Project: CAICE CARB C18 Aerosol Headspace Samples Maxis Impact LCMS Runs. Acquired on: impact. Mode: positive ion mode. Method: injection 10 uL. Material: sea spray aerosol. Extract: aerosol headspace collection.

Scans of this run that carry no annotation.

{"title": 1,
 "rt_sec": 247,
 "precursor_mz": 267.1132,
 "ms2": [[98.972, 13], [123.083, 14], [145.064, 12], [179.105, 37], [191.068, 15], [192.072, 14], [203.103, 83], [204.110, 29], [209.079, 100], [221.115, 25], [231.100, 23], [232.106, 11], [249.111, 100], [250.114, 30]]}

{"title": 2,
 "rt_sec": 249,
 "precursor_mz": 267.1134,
 "ms2": [[111.076, 19], [139.079, 18], [145.008, 17], [161.095, 19], [179.105, 33], [191.073, 26], [197.073, 20], [203.106, 92], [204.106, 19], [209.081, 100], [210.079, 20], [211.063, 20], [231.099, 35], [249.111, 60]]}

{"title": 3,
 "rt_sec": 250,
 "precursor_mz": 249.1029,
 "ms2": [[105.069, 19], [107.081, 11], [109.096, 10], [123.077, 11], [133.075, 49], [145.075, 10], [158.086, 30], [173.107, 100], [174.110, 17], [175.024, 14], [178.919, 12], [203.106, 13], [204.938, 12], [208.954, 12]]}

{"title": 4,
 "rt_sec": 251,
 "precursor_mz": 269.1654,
 "ms2": [[111.080, 42], [119.089, 49], [123.116, 34], [137.063, 85], [143.973, 34], [151.072, 47], [153.092, 47], [161.032, 34], [172.048, 34], [177.131, 35], [181.090, 34], [185.929, 36], [193.120, 65], [195.102, 100]]}

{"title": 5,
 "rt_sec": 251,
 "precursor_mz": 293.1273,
 "ms2": [[111.080, 27], [132.962, 40], [136.017, 28], [142.950, 49], [154.073, 27], [157.062, 28], [178.920, 46], [195.072, 28], [217.080, 30], [232.156, 31], [235.096, 100], [236.095, 62], [245.172, 44], [248.095, 33]]}

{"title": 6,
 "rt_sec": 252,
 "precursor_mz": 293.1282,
 "ms2": [[109.101, 13], [130.983, 13], [170.035, 13], [173.038, 13], [195.058, 18], [211.028, 13], [217.084, 17], [235.094, 100], [237.109, 17], [245.168, 31], [247.097, 14], [275.126, 29], [291.125, 32], [291.170, 32]]}

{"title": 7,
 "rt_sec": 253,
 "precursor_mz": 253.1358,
 "ms2": [[123.079, 74], [132.957, 75], [133.101, 29], [135.081, 27], [137.061, 28], [137.096, 100], [139.075, 69], [142.954, 41], [142.994, 26], [151.112, 57], [153.090, 28], [160.089, 42], [175.106, 38], [179.106, 49]]}

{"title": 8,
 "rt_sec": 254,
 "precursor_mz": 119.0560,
 "ms2": [[58.088, 13], [92.047, 100], [108.055, 23]]}

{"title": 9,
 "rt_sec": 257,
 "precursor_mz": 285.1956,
 "ms2": [[97.061, 67], [107.084, 100], [145.052, 72], [147.969, 68], [163.107, 70], [168.062, 70], [169.054, 68], [172.985, 84], [176.036, 72], [199.008, 67], [225.066, 69], [227.048, 67], [242.981, 73], [251.085, 74]]}

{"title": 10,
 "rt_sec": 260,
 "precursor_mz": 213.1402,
 "ms2": [[53.945, 14], [105.068, 20], [111.984, 12], [114.947, 56], [122.109, 14], [131.051, 13], [132.958, 100], [133.962, 14], [142.952, 57], [150.968, 41], [155.972, 22], [177.092, 15], [189.037, 16], [191.969, 21]]}

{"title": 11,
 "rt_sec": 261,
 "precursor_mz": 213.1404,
 "ms2": [[90.948, 13], [100.110, 9], [114.945, 44], [130.964, 9], [131.950, 20], [132.958, 100], [133.957, 10], [135.079, 9], [138.065, 9], [142.954, 43], [150.967, 33], [158.938, 12], [173.960, 22], [213.144, 13]]}

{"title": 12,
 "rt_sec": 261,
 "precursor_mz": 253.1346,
 "ms2": [[99.909, 20], [104.013, 20], [111.082, 31], [121.039, 22], [123.080, 31], [132.960, 100], [149.964, 33], [158.935, 25], [163.121, 22], [167.921, 24], [173.048, 31], [179.107, 30], [205.938, 23], [250.150, 21]]}

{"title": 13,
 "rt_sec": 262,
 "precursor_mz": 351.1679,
 "ms2": [[119.049, 37], [131.016, 17], [141.114, 15], [142.973, 16], [169.012, 17], [175.007, 100], [193.019, 63], [211.028, 70], [212.028, 17], [224.017, 16], [229.038, 31], [251.057, 15], [253.105, 54], [293.140, 17]]}

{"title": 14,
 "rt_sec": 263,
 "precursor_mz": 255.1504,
 "ms2": [[98.972, 17], [113.056, 22], [119.049, 22], [119.086, 27], [123.080, 29], [131.014, 39], [149.134, 24], [166.001, 20], [168.999, 31], [175.006, 52], [177.125, 27], [178.999, 17], [193.019, 100], [211.028, 59]]}

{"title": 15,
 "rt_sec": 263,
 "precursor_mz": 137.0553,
 "ms2": [[45.029, 6], [45.050, 6], [56.940, 5], [71.993, 5], [87.001, 6], [91.053, 100], [92.056, 37], [93.086, 6], [108.960, 6], [119.048, 89], [120.051, 12], [120.081, 6], [135.081, 5]]}

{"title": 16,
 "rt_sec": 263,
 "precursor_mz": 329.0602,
 "ms2": [[69.033, 12], [119.049, 30], [131.017, 21], [141.113, 18], [165.007, 24], [175.007, 96], [191.069, 13], [193.017, 84], [211.030, 100], [224.013, 27], [229.041, 22], [252.123, 17], [269.071, 18], [327.208, 13]]}

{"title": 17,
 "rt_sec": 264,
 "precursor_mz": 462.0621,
 "ms2": [[119.049, 81], [175.008, 59], [193.017, 68], [211.028, 60], [233.117, 24], [254.041, 100], [255.041, 25], [272.050, 91], [277.138, 24], [282.040, 34], [286.030, 31], [300.050, 47], [326.028, 30], [344.038, 71]]}

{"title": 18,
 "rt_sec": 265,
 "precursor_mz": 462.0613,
 "ms2": [[119.049, 83], [175.006, 59], [182.108, 35], [211.031, 37], [233.117, 51], [254.040, 100], [256.053, 48], [272.049, 47], [282.034, 53], [286.029, 46], [300.043, 61], [305.042, 36], [326.026, 56], [344.033, 91]]}

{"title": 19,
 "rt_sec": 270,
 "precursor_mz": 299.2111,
 "ms2": [[98.000, 38], [140.049, 39], [147.121, 50], [159.082, 46], [203.054, 35], [208.084, 35], [213.144, 100], [227.111, 44], [228.089, 41], [239.057, 38], [254.135, 33], [257.082, 54], [257.134, 40], [297.213, 34]]}

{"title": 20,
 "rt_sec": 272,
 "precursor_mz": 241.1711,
 "ms2": [[98.972, 100], [107.088, 37], [116.986, 22], [121.097, 23], [134.103, 24], [145.080, 22], [146.071, 24], [152.019, 24], [163.072, 23], [169.087, 44], [173.053, 26], [179.109, 41], [221.115, 24], [241.171, 35]]}

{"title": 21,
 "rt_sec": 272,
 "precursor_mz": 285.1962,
 "ms2": [[125.105, 60], [126.972, 65], [128.063, 61], [136.061, 100], [137.976, 53], [151.074, 56], [159.082, 61], [169.087, 65], [174.073, 57], [186.031, 60], [214.081, 54], [221.098, 54], [238.144, 54], [247.101, 58]]}

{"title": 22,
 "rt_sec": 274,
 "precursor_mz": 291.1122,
 "ms2": [[98.975, 63], [119.048, 88], [123.081, 67], [146.991, 46], [163.993, 100], [166.004, 54], [178.015, 64], [203.106, 62], [208.989, 72], [209.923, 53], [224.016, 70], [233.115, 50], [236.090, 53], [249.111, 85]]}

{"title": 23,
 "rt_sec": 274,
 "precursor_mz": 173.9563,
 "ms2": [[104.055, 20], [107.042, 19], [119.059, 30], [125.965, 22], [128.983, 25], [131.005, 19], [131.062, 21], [131.083, 19], [132.067, 100], [133.094, 18], [141.073, 18], [158.084, 40], [163.000, 30], [172.105, 17]]}

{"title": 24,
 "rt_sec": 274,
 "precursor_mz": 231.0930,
 "ms2": [[69.991, 9], [89.924, 8], [109.101, 29], [113.052, 8], [119.087, 19], [132.959, 17], [137.097, 100], [138.099, 13], [147.071, 9], [149.133, 13], [177.125, 9], [186.128, 8], [195.134, 31], [229.140, 8]]}

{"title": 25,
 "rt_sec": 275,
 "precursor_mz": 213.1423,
 "ms2": [[95.082, 14], [107.087, 14], [109.099, 58], [114.949, 13], [121.101, 24], [131.951, 23], [132.958, 100], [137.097, 62], [138.095, 12], [142.956, 44], [149.135, 14], [149.958, 21], [150.968, 22], [172.101, 11]]}

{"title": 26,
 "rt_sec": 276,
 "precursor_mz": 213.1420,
 "ms2": [[93.069, 20], [107.082, 24], [109.100, 55], [114.947, 18], [116.927, 15], [119.084, 16], [131.953, 25], [132.958, 100], [137.095, 96], [142.953, 27], [149.131, 22], [150.971, 33], [171.097, 20], [195.137, 17]]}

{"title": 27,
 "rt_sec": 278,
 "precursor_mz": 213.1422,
 "ms2": [[95.085, 13], [107.085, 24], [109.101, 56], [110.102, 13], [111.079, 17], [114.948, 22], [121.100, 22], [131.081, 16], [131.955, 18], [132.957, 50], [135.113, 18], [137.096, 100], [142.954, 17], [150.969, 22]]}

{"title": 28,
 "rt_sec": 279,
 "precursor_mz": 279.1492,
 "ms2": [[98.973, 28], [123.041, 19], [124.050, 22], [156.887, 9], [163.074, 50], [179.105, 12], [203.105, 18], [219.098, 9], [221.114, 100], [222.121, 16], [223.127, 9], [259.128, 10], [261.149, 30], [277.142, 22]]}

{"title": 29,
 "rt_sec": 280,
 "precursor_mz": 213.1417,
 "ms2": [[109.101, 15], [114.945, 42], [119.085, 16], [131.953, 40], [132.957, 100], [137.097, 17], [142.952, 53], [149.135, 13], [149.959, 11], [150.972, 12], [151.112, 14], [158.942, 13], [173.961, 12], [185.042, 12]]}

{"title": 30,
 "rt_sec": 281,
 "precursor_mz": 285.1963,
 "ms2": [[107.086, 60], [123.047, 60], [126.052, 56], [133.078, 100], [135.114, 57], [142.954, 56], [153.090, 65], [159.090, 81], [175.121, 71], [179.034, 57], [194.157, 56], [203.058, 55], [213.044, 69], [222.084, 63]]}

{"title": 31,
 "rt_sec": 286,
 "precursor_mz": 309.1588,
 "ms2": [[123.037, 17], [131.071, 18], [149.021, 16], [153.053, 29], [159.032, 18], [181.085, 19], [195.063, 43], [203.106, 16], [210.086, 49], [211.102, 18], [247.115, 16], [251.126, 29], [252.129, 17], [253.105, 100]]}

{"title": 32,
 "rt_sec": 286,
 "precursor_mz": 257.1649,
 "ms2": [[98.973, 50], [111.078, 19], [114.947, 24], [116.927, 24], [123.079, 26], [132.068, 23], [132.957, 100], [142.954, 66], [149.961, 26], [159.118, 37], [173.961, 78], [179.109, 24], [191.975, 26], [225.054, 19]]}

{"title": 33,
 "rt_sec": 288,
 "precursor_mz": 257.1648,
 "ms2": [[98.972, 60], [107.049, 25], [114.948, 18], [121.098, 19], [131.951, 39], [132.959, 100], [137.097, 21], [142.955, 48], [150.968, 30], [153.056, 16], [173.961, 16], [179.102, 23], [191.968, 21], [195.144, 23]]}

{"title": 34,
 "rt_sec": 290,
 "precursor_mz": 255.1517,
 "ms2": [[91.050, 21], [111.078, 24], [119.085, 21], [123.080, 20], [132.959, 46], [137.096, 45], [142.954, 21], [150.969, 19], [179.105, 37], [181.085, 38], [195.101, 43], [219.139, 100], [220.140, 26], [237.149, 52]]}

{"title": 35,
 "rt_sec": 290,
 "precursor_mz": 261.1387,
 "ms2": [[92.047, 15], [98.973, 88], [116.987, 17], [128.890, 15], [129.091, 17], [148.109, 16], [153.021, 15], [160.110, 15], [170.100, 16], [178.129, 15], [203.106, 100], [204.104, 34], [207.086, 19], [241.074, 34]]}

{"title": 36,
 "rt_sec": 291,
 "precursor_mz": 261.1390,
 "ms2": [[98.974, 66], [116.965, 15], [117.075, 16], [129.143, 16], [141.090, 15], [148.080, 19], [151.053, 16], [151.074, 16], [164.064, 16], [170.102, 17], [172.946, 16], [185.085, 16], [203.105, 100], [213.149, 16]]}

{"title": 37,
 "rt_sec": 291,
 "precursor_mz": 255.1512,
 "ms2": [[107.082, 35], [131.082, 41], [132.956, 100], [135.123, 33], [137.096, 95], [141.069, 48], [142.951, 35], [144.055, 73], [149.128, 31], [150.971, 45], [159.081, 31], [179.108, 83], [219.137, 50], [237.150, 36]]}

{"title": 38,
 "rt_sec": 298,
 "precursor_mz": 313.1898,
 "ms2": [[98.969, 51], [131.082, 38], [143.056, 38], [158.081, 37], [164.054, 42], [175.108, 42], [181.135, 44], [185.099, 66], [186.017, 38], [187.117, 61], [235.119, 38], [237.119, 37], [243.046, 41], [271.149, 100]]}

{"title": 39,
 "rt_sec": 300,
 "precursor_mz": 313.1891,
 "ms2": [[111.080, 47], [120.963, 31], [121.096, 35], [125.093, 52], [139.073, 52], [145.100, 31], [150.052, 31], [164.082, 34], [169.056, 31], [209.115, 31], [210.048, 34], [227.153, 34], [244.185, 33], [271.154, 100]]}

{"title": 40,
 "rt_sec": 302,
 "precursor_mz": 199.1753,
 "ms2": [[98.974, 100], [100.074, 26], [108.093, 15], [123.080, 12], [126.949, 14], [129.073, 15], [139.009, 13], [139.058, 13], [139.119, 13], [140.116, 15], [145.018, 12], [145.107, 12], [166.050, 12], [199.177, 18]]}

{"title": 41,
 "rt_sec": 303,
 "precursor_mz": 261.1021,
 "ms2": [[98.975, 100], [113.972, 14], [139.002, 23], [145.077, 20], [158.994, 22], [161.007, 15], [179.147, 14], [181.066, 15], [183.886, 14], [189.025, 15], [217.079, 16], [219.104, 14], [229.133, 15], [255.141, 14]]}

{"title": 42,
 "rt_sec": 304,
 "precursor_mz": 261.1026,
 "ms2": [[56.895, 22], [98.972, 100], [113.059, 25], [116.986, 28], [119.018, 19], [120.087, 19], [129.967, 20], [154.076, 22], [160.109, 20], [162.953, 19], [194.096, 31], [227.909, 20], [230.067, 19], [258.033, 19]]}

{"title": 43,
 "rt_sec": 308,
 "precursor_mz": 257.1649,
 "ms2": [[98.972, 66], [110.103, 13], [114.949, 53], [131.952, 34], [132.958, 100], [142.955, 35], [150.968, 46], [156.886, 12], [173.107, 19], [173.965, 15], [183.153, 14], [191.972, 40], [209.054, 18], [222.113, 13]]}

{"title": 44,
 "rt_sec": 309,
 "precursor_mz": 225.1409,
 "ms2": [[89.119, 15], [104.987, 17], [105.068, 21], [108.085, 14], [114.012, 15], [121.028, 24], [121.099, 14], [123.077, 15], [123.094, 16], [125.054, 15], [131.085, 13], [149.023, 100], [150.029, 25], [170.079, 16]]}

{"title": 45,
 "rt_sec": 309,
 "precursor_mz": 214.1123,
 "ms2": [[112.950, 11], [114.946, 22], [116.921, 12], [131.950, 15], [132.957, 100], [133.960, 28], [138.100, 10], [140.957, 20], [142.954, 58], [150.969, 14], [158.938, 14], [167.975, 12], [173.959, 12], [191.972, 18]]}

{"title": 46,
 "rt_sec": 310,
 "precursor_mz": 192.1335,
 "ms2": [[91.053, 33], [92.056, 6], [118.066, 6], [119.049, 100], [120.051, 8], [132.959, 3], [134.062, 4], [135.058, 3], [142.956, 3], [149.085, 2], [150.092, 2], [162.062, 2], [176.069, 3]]}

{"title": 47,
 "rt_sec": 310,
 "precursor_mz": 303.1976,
 "ms2": [[107.084, 17], [108.092, 11], [119.033, 12], [131.060, 32], [145.073, 30], [151.081, 12], [173.070, 100], [173.110, 12], [174.078, 24], [191.080, 65], [197.047, 11], [198.961, 12], [206.069, 13], [240.975, 16]]}

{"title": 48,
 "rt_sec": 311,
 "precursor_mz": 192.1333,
 "ms2": [[91.052, 23], [100.072, 5], [107.074, 5], [112.987, 4], [118.064, 6], [119.049, 100], [120.053, 7], [147.083, 3], [149.083, 4], [150.094, 5], [152.056, 3], [178.920, 3], [189.130, 3], [192.137, 23]]}

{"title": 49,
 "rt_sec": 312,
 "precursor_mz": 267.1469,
 "ms2": [[133.101, 93], [150.918, 100], [157.991, 54], [160.090, 57], [161.098, 59], [167.105, 100], [185.129, 52], [185.936, 54], [190.948, 53], [201.053, 68], [208.968, 52], [209.109, 54], [255.033, 58], [265.183, 70]]}

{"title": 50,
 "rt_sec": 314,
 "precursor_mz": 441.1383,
 "ms2": [[119.047, 50], [153.046, 24], [175.002, 22], [193.017, 31], [231.069, 22], [232.086, 26], [235.028, 28], [249.132, 22], [253.180, 100], [267.060, 29], [304.994, 26], [305.096, 24], [423.133, 22], [439.005, 24]]}

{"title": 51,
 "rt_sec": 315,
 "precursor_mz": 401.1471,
 "ms2": [[105.071, 53], [119.049, 100], [121.069, 25], [131.034, 20], [142.016, 19], [164.817, 20], [193.022, 18], [243.027, 19], [253.176, 30], [257.104, 18], [288.980, 18], [306.127, 19], [340.172, 21], [397.947, 20]]}

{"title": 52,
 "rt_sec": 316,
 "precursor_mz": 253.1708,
 "ms2": [[119.049, 45], [131.951, 55], [132.958, 100], [135.114, 33], [137.059, 27], [142.954, 65], [149.132, 32], [150.968, 60], [171.975, 27], [173.961, 63], [203.939, 31], [204.940, 27], [215.091, 28], [233.050, 27]]}

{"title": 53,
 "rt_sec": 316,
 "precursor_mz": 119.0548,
 "ms2": [[79.894, 11], [89.051, 8], [92.047, 10], [98.969, 9], [119.058, 100]]}

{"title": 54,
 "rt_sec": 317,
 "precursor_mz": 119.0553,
 "ms2": [[92.047, 100], [93.052, 60], [98.973, 39], [115.961, 23]]}

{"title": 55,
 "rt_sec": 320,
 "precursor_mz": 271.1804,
 "ms2": [[98.984, 31], [123.079, 60], [131.019, 64], [137.098, 32], [151.118, 48], [158.148, 32], [175.007, 65], [178.927, 38], [192.145, 33], [194.029, 44], [211.027, 100], [250.140, 35], [267.055, 58], [269.206, 45]]}

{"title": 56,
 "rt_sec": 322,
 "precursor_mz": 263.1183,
 "ms2": [[102.971, 100], [109.104, 50], [140.099, 48], [145.107, 50], [151.060, 49], [163.029, 80], [165.039, 64], [167.946, 49], [174.937, 47], [179.128, 58], [180.181, 48], [186.017, 58], [189.018, 51], [211.028, 50]]}

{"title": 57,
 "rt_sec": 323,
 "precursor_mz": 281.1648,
 "ms2": [[91.056, 13], [98.980, 9], [112.989, 7], [119.047, 10], [137.093, 7], [156.890, 10], [171.063, 100], [172.070, 9], [173.079, 10], [175.011, 7], [177.000, 7], [185.078, 10], [235.110, 11], [279.153, 8]]}

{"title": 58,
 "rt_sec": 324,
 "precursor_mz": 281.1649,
 "ms2": [[98.973, 20], [107.016, 14], [119.049, 40], [166.999, 18], [168.012, 14], [171.063, 100], [173.014, 15], [175.015, 23], [183.071, 29], [193.015, 27], [201.084, 15], [219.104, 25], [226.010, 15], [237.101, 24]]}

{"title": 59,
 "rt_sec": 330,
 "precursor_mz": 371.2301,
 "ms2": [[98.973, 56], [139.051, 32], [168.021, 33], [177.003, 33], [206.121, 32], [213.030, 33], [242.015, 31], [243.940, 35], [253.137, 42], [262.986, 33], [269.151, 49], [284.134, 33], [329.191, 100], [338.685, 32]]}

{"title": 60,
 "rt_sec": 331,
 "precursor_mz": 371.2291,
 "ms2": [[98.973, 67], [100.969, 59], [105.069, 59], [152.081, 60], [152.962, 57], [156.979, 74], [162.989, 57], [182.100, 60], [217.127, 67], [257.003, 58], [264.177, 60], [283.146, 79], [312.067, 100], [329.197, 65]]}

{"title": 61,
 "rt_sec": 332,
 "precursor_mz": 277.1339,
 "ms2": [[98.975, 35], [112.110, 43], [117.082, 31], [147.083, 32], [149.133, 39], [154.086, 36], [157.024, 33], [159.083, 32], [201.045, 100], [201.079, 36], [215.058, 32], [225.036, 42], [261.170, 33], [267.126, 51]]}

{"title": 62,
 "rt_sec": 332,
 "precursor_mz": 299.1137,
 "ms2": [[119.046, 9], [123.120, 11], [136.040, 10], [139.110, 11], [157.105, 9], [163.116, 10], [169.018, 10], [175.072, 20], [183.094, 10], [215.068, 12], [249.120, 12], [255.135, 100], [256.146, 13], [297.207, 30]]}

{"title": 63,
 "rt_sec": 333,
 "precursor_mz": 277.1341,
 "ms2": [[132.959, 100], [149.062, 70], [175.095, 43], [206.055, 49], [210.059, 76], [211.038, 51], [216.940, 51], [224.039, 49], [228.070, 55], [229.035, 64], [242.047, 66], [249.114, 51], [267.135, 70], [273.055, 43]]}

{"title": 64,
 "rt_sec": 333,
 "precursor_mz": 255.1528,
 "ms2": [[107.085, 39], [109.100, 74], [111.080, 46], [121.101, 25], [123.119, 23], [125.097, 38], [135.082, 28], [137.097, 61], [139.074, 56], [149.132, 86], [151.147, 72], [167.144, 87], [191.142, 32], [195.139, 100]]}

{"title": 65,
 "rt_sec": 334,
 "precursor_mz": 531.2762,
 "ms2": [[151.978, 8], [188.005, 8], [210.068, 8], [235.076, 8], [243.055, 8], [252.967, 7], [255.153, 10], [277.141, 100], [278.142, 27], [279.157, 17], [304.966, 9], [310.119, 10], [319.104, 9], [414.151, 8]]}

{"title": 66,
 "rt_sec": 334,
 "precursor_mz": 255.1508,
 "ms2": [[105.070, 30], [107.084, 39], [109.101, 53], [111.077, 30], [132.956, 100], [135.117, 35], [137.097, 26], [142.954, 48], [149.133, 38], [150.967, 32], [151.148, 38], [167.144, 63], [191.974, 33], [195.139, 38]]}

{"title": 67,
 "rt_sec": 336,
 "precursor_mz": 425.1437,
 "ms2": [[121.037, 38], [184.072, 41], [230.097, 48], [240.144, 37], [240.230, 85], [241.140, 45], [255.157, 74], [259.082, 48], [259.982, 39], [261.073, 60], [289.104, 100], [305.103, 59], [325.098, 58], [367.195, 52]]}

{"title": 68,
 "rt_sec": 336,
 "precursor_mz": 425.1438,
 "ms2": [[91.050, 50], [119.046, 48], [154.128, 35], [160.085, 37], [163.111, 43], [200.059, 38], [220.085, 36], [239.091, 36], [240.232, 100], [243.063, 39], [255.147, 46], [271.100, 94], [289.104, 58], [299.108, 36]]}

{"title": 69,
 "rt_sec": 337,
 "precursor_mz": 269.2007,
 "ms2": [[82.077, 64], [137.099, 67], [144.102, 67], [167.033, 100], [167.138, 62], [168.925, 99], [175.111, 57], [177.911, 58], [181.084, 57], [186.147, 57], [192.137, 58], [213.090, 63], [213.146, 70], [217.978, 57]]}

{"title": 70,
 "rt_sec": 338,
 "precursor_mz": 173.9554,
 "ms2": [[98.974, 22], [102.045, 17], [109.070, 17], [117.957, 14], [119.991, 17], [131.059, 62], [132.066, 100], [132.995, 16], [134.970, 18], [141.018, 17], [146.078, 16], [157.078, 31], [158.084, 26], [171.079, 15]]}

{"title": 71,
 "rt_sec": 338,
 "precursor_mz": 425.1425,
 "ms2": [[111.019, 57], [119.045, 100], [141.115, 62], [172.007, 61], [198.137, 60], [210.085, 62], [219.056, 56], [227.081, 69], [257.085, 56], [271.018, 56], [306.079, 74], [306.109, 66], [308.169, 62], [324.992, 61]]}

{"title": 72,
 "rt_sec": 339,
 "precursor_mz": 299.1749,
 "ms2": [[105.068, 54], [112.999, 58], [119.045, 100], [133.967, 57], [157.055, 57], [163.144, 63], [172.965, 53], [187.055, 60], [194.983, 53], [208.991, 54], [216.938, 55], [219.175, 67], [233.053, 67], [254.186, 59]]}

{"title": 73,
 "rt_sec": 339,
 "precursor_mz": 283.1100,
 "ms2": [[91.049, 31], [119.047, 100], [142.994, 18], [151.108, 19], [154.076, 13], [156.890, 15], [165.085, 16], [174.895, 14], [183.824, 13], [221.083, 15], [230.064, 13], [237.991, 13], [244.048, 13], [281.176, 20]]}

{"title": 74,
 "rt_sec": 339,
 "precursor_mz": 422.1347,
 "ms2": [[112.985, 6], [119.048, 100], [120.051, 21], [129.056, 8], [137.060, 11], [170.993, 5], [179.048, 6], [211.030, 7], [221.040, 7], [235.034, 7], [265.110, 10], [289.112, 7], [302.097, 10], [339.076, 5]]}

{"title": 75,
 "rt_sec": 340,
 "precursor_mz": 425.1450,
 "ms2": [[119.048, 100], [120.052, 23], [154.991, 9], [158.992, 12], [170.052, 13], [170.991, 10], [175.005, 9], [187.023, 9], [193.016, 18], [211.028, 10], [229.069, 8], [293.088, 8], [305.100, 14], [321.068, 14]]}

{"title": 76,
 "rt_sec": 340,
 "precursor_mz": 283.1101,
 "ms2": [[68.996, 15], [91.049, 25], [98.973, 13], [119.048, 100], [143.113, 14], [153.102, 16], [165.091, 15], [172.979, 14], [201.082, 14], [204.055, 13], [205.125, 14], [207.034, 13], [231.138, 14], [244.033, 13]]}

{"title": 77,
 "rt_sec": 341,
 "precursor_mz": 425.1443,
 "ms2": [[119.049, 100], [120.051, 42], [121.052, 39], [173.114, 30], [175.014, 36], [202.103, 34], [244.057, 47], [257.111, 29], [261.071, 38], [289.105, 70], [299.118, 30], [305.101, 50], [392.198, 30], [403.041, 29]]}

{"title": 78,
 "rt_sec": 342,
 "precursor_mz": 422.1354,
 "ms2": [[119.048, 100], [120.050, 17], [129.053, 12], [137.058, 13], [140.905, 11], [147.063, 12], [157.100, 12], [163.057, 14], [189.023, 12], [198.025, 11], [210.108, 11], [231.144, 16], [283.120, 14], [285.788, 13]]}

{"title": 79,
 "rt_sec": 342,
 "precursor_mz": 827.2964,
 "ms2": [[253.074, 10], [275.046, 11], [289.130, 11], [330.001, 10], [345.200, 11], [425.155, 100], [426.163, 18], [448.131, 12], [454.713, 10], [473.082, 11], [480.037, 11], [522.538, 12], [619.024, 11], [673.961, 10]]}

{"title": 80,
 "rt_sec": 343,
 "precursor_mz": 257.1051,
 "ms2": [[98.974, 64], [107.083, 25], [114.945, 41], [131.948, 23], [132.957, 100], [142.955, 70], [143.964, 29], [147.085, 20], [150.968, 46], [158.940, 27], [173.957, 39], [177.129, 24], [191.970, 56], [209.092, 25]]}

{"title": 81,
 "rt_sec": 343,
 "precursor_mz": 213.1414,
 "ms2": [[75.025, 11], [114.945, 40], [125.050, 17], [130.960, 32], [131.951, 15], [131.955, 24], [132.957, 80], [133.951, 12], [142.953, 100], [150.969, 33], [154.059, 12], [173.966, 12], [185.042, 12], [193.089, 13]]}

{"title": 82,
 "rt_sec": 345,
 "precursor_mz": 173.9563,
 "ms2": [[93.986, 24], [119.064, 17], [121.001, 16], [131.061, 24], [132.067, 100], [137.055, 16], [143.066, 16], [145.074, 20], [145.894, 15], [149.021, 27], [157.074, 30], [158.082, 29], [160.082, 26], [163.005, 15]]}

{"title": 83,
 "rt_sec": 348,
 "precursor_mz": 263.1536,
 "ms2": [[98.975, 11], [112.988, 17], [119.049, 100], [120.054, 15], [121.066, 16], [124.991, 42], [126.001, 11], [131.005, 12], [132.082, 12], [136.955, 11], [142.999, 29], [193.014, 18], [203.023, 17], [227.129, 12]]}

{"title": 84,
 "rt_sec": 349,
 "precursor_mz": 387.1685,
 "ms2": [[93.069, 14], [97.879, 6], [103.053, 8], [105.068, 100], [106.069, 10], [111.044, 6], [119.046, 9], [121.061, 7], [137.062, 6], [150.127, 6], [236.056, 6], [249.074, 7], [268.109, 6], [301.179, 6]]}

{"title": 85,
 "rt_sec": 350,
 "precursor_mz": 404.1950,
 "ms2": [[93.071, 9], [105.069, 100], [106.072, 9], [111.044, 9], [119.047, 14], [121.063, 74], [122.067, 9], [144.024, 11], [147.064, 9], [166.038, 18], [175.043, 8], [185.011, 16], [226.068, 18], [257.036, 13]]}

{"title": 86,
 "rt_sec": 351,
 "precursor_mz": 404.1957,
 "ms2": [[93.068, 8], [105.069, 100], [106.072, 11], [111.044, 8], [119.047, 9], [121.064, 59], [122.066, 8], [129.054, 12], [144.024, 9], [153.036, 8], [162.049, 12], [166.037, 15], [185.009, 15], [226.069, 9]]}

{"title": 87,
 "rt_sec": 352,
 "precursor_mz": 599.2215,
 "ms2": [[105.071, 23], [166.042, 36], [211.098, 46], [222.077, 22], [226.071, 100], [235.075, 27], [236.080, 18], [286.095, 86], [305.102, 18], [346.128, 46], [406.655, 23], [409.164, 90], [410.174, 31], [443.135, 29]]}

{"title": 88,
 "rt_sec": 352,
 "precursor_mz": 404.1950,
 "ms2": [[92.056, 8], [93.068, 20], [103.051, 12], [105.069, 100], [106.075, 7], [119.048, 17], [121.065, 89], [122.065, 7], [129.054, 15], [147.065, 13], [161.091, 9], [247.136, 7], [267.129, 10], [305.112, 7]]}

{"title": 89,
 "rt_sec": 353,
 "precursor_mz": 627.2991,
 "ms2": [[221.019, 59], [277.077, 49], [289.152, 40], [295.088, 41], [303.123, 29], [313.101, 51], [333.136, 100], [351.149, 98], [352.155, 53], [353.161, 30], [369.157, 99], [370.157, 36], [409.160, 35], [480.019, 26]]}

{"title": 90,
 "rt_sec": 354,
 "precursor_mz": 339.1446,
 "ms2": [[98.973, 23], [133.033, 12], [152.012, 17], [177.043, 23], [188.032, 18], [195.071, 100], [213.080, 94], [217.070, 15], [231.090, 64], [249.102, 68], [250.109, 15], [276.103, 12], [291.107, 21], [337.221, 20]]}

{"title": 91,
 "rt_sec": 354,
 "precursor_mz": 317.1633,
 "ms2": [[93.067, 21], [95.020, 22], [139.109, 36], [141.023, 23], [195.071, 30], [203.107, 21], [213.081, 35], [214.082, 26], [231.098, 80], [241.109, 39], [245.162, 21], [247.104, 27], [248.006, 22], [261.146, 100]]}
